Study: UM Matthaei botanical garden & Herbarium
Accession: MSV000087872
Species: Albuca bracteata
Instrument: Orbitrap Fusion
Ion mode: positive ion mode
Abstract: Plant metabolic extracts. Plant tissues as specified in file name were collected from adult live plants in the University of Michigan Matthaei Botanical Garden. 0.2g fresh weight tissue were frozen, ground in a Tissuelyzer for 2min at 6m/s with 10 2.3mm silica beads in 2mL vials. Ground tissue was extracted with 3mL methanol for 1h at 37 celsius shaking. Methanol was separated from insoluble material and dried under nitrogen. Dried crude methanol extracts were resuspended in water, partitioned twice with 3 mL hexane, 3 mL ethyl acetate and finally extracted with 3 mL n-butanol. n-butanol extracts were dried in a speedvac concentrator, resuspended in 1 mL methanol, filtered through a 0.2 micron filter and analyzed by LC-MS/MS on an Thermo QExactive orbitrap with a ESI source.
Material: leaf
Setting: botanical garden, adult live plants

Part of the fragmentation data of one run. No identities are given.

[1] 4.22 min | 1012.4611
336.2379:100 191.0700:60 498.2926:33 318.2278:32 1012.4614:21 300.2166:6 282.2064:6 480.2796:6 336.2787:5 670.7924:3 661.8749:3 633.1586:3 420.2091:2

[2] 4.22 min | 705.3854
372.1684:100 390.1794:85 705.3832:25 636.2492:8 612.9769:8

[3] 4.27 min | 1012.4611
336.2377:100 191.0702:46 1012.4604:31 318.2271:28 498.2909:25 282.2061:6 300.2175:5 353.1250:4 480.2799:4 994.4358:3 264.1962:3 745.7806:3 675.2700:2 234.1866:2

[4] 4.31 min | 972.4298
320.2430:100 167.0338:34 482.2959:22 972.4280:21 302.2325:21 329.0872:6 284.2214:5 311.0759:5 185.0444:4 266.2117:4 464.2850:3 132.0657:2 362.2562:2

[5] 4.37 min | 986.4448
320.2429:100 181.0494:27 482.2958:19 302.2324:19 986.4423:17 343.1021:10 284.2217:7 266.2113:4 132.0655:3 464.2865:3 362.2527:3 644.3473:3 199.0601:2

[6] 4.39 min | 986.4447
320.2430:100 181.0494:31 302.2324:22 482.2958:20 986.4428:19 284.2216:6 343.1022:5 266.2115:3 199.0600:3 362.2542:3 464.2859:3 644.3504:2 132.0654:2 236.2002:2

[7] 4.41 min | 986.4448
320.2429:100 181.0494:31 482.2959:19 302.2323:19 986.4438:17 284.2217:7 199.0601:5 266.2107:4 464.2853:3 362.2528:3 343.1021:3 132.0657:2

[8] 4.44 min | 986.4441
320.2428:100 181.0494:44 482.2957:21 302.2323:19 986.4426:18 284.2217:7 343.1021:5 325.0916:4 199.0600:4 266.2112:3 464.2857:3 132.0655:3 362.2528:3

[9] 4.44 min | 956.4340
320.2430:100 151.0390:32 956.4327:22 482.2957:19 302.2323:19 295.0804:7 313.0909:6 284.2220:6 169.0493:5 266.2110:3 132.0657:3 464.2852:2 745.6682:2

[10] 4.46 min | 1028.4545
362.2533:100 181.0494:37 1028.4531:26 524.3063:20 344.2430:20 326.2322:7 343.1025:5 506.2973:4 308.2228:4 325.0900:3 1010.4377:3 199.0594:3 132.0654:3 404.2627:2 284.2215:2

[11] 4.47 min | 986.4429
320.2431:100 181.0495:41 482.2962:22 986.4434:21 302.2330:17 343.1031:7 284.2212:5 325.0916:4 266.2118:4 199.0607:3 968.4335:3 464.2883:3 132.0650:2 607.1967:2

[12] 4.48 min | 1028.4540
362.2534:100 181.0494:39 1028.4601:30 524.3065:20 344.2434:18 326.2318:7 343.1028:5 325.0913:5 132.0660:3 1010.4383:3 284.2222:3 506.2956:3 404.2642:3 278.2113:3 199.0604:3 308.2220:2 746.9671:2
